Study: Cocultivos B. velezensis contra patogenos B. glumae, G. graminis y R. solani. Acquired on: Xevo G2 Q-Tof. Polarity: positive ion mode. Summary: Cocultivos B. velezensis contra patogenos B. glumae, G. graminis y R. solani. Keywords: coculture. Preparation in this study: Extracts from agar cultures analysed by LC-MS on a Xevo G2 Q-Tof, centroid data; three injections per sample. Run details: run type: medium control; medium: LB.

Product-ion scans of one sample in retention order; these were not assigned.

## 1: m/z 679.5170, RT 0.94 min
BEGIN PEAKS
100.115 -> 35
182.157 -> 23
209.168 -> 63
210.153 -> 96
326.284 -> 22
336.232 -> 16
435.337 -> 12
452.362 -> 14
661.504 -> 17
679.516 -> 100
END PEAKS

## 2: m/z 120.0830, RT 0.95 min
BEGIN PEAKS
77.041 -> 100
78.038 -> 61
80.053 -> 90
81.059 -> 3
91.057 -> 35
102.049 -> 8
103.056 -> 51
104.060 -> 6
117.058 -> 4
118.067 -> 5
END PEAKS

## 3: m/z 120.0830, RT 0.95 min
BEGIN PEAKS
77.041 -> 100
78.037 -> 40
80.051 -> 77
91.057 -> 29
103.056 -> 49
118.065 -> 5
120.085 -> 4
END PEAKS

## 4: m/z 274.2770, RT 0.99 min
BEGIN PEAKS
70.067 -> 55
84.048 -> 39
88.079 -> 98
102.094 -> 19
103.058 -> 29
106.087 -> 30
120.084 -> 61
212.242 -> 32
256.268 -> 34
274.274 -> 100
END PEAKS

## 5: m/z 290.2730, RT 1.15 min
BEGIN PEAKS
110.073 -> 3
118.090 -> 13
145.080 -> 3
151.914 -> 6
158.066 -> 6
242.250 -> 100
243.255 -> 13
END PEAKS

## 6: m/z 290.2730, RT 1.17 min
BEGIN PEAKS
117.065 -> 5
118.082 -> 22
130.068 -> 7
132.046 -> 8
144.078 -> 5
152.057 -> 9
168.905 -> 5
194.103 -> 5
208.112 -> 5
242.250 -> 100
END PEAKS

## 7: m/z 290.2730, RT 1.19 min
BEGIN PEAKS
118.087 -> 8
130.068 -> 20
132.045 -> 8
143.079 -> 6
158.063 -> 4
173.070 -> 4
175.068 -> 6
198.216 -> 8
242.248 -> 100
243.254 -> 14
END PEAKS

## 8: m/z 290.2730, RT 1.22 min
BEGIN PEAKS
118.086 -> 22
146.055 -> 5
158.062 -> 9
176.080 -> 10
221.102 -> 6
227.115 -> 7
236.145 -> 10
242.251 -> 100
243.261 -> 13
245.128 -> 6
END PEAKS

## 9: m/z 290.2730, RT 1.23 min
BEGIN PEAKS
86.062 -> 7
88.078 -> 100
118.091 -> 7
140.047 -> 7
147.123 -> 9
158.057 -> 15
206.131 -> 4
210.109 -> 4
224.155 -> 5
242.246 -> 24
END PEAKS

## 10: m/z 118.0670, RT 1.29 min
BEGIN PEAKS
65.045 -> 6
77.039 -> 15
77.047 -> 5
89.044 -> 16
90.050 -> 5
91.058 -> 100
92.059 -> 5
103.059 -> 17
114.045 -> 5
118.067 -> 6
END PEAKS

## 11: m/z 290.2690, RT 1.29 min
BEGIN PEAKS
88.078 -> 100
89.083 -> 32
102.044 -> 10
117.061 -> 15
130.062 -> 7
154.053 -> 7
156.078 -> 8
242.252 -> 47
265.172 -> 9
275.102 -> 10
END PEAKS

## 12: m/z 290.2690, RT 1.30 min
BEGIN PEAKS
88.038 -> 9
88.078 -> 100
91.056 -> 12
97.030 -> 9
123.095 -> 12
158.062 -> 9
228.239 -> 9
230.190 -> 9
242.253 -> 85
245.089 -> 17
END PEAKS
